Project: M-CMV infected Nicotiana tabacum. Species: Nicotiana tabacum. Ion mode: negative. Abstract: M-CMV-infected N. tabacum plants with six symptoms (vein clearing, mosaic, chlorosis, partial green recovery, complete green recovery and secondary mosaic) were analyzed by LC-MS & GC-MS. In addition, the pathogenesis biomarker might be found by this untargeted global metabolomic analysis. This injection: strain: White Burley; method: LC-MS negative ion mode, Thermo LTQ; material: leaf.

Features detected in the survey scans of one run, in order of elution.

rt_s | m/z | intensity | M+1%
363 | 797.8 | 2.4e3 | 76
363 | 431.6 | 1.4e3 | -
363 | 282.4 | 1.7e3 | -
363 | 567.6 | 1.3e3 | -
363 | 670.6 | 1.2e3 | -
363 | 270.9 | 1.2e3 | -
363 | 684.0 | 1.1e3 | -
363 | 688.9 | 9.5e2 | -
363 | 626.6 | 7.8e2 | -
364 | 520.6 | 3.4e3 | -
364 | 448.6 | 3.2e3 | -
364 | 393.2 | 2.2e3 | -
364 | 549.6 | 2.1e3 | -
364 | 852.6 | 1.6e3 | -
364 | 336.5 | 1.5e3 | -
364 | 298.5 | 1.3e3 | -
364 | 305.3 | 1.0e3 | -
364 | 954.9 | 8.9e2 | -
364 | 440.4 | 8.9e2 | -
364 | 349.6 | 3.5e3 | -
364 | 915.7 | 2.2e3 | -
364 | 144.3 | 2.0e3 | -
364 | 713.8 | 1.4e3 | -
364 | 571.5 | 1.3e3 | -
364 | 505.6 | 1.2e3 | -
364 | 641.9 | 9.1e2 | -
364 | 932.5 | 8.6e2 | -
364 | 209.2 | 8.4e2 | -
365 | 168.1 | 2.2e3 | -
365 | 810.5 | 2.1e3 | -
365 | 798.7 | 1.9e3 | -
365 | 443.5 | 1.6e3 | -
365 | 585.8 | 1.4e3 | -
365 | 715.8 | 1.2e3 | -
365 | 497.5 | 9.0e2 | -
365 | 126.0 | 8.0e2 | -
365 | 843.3 | 3.8e3 | -
365 | 353.6 | 3.1e3 | -
365 | 709.7 | 2.6e3 | 73
365 | 955.8 | 2.2e3 | -
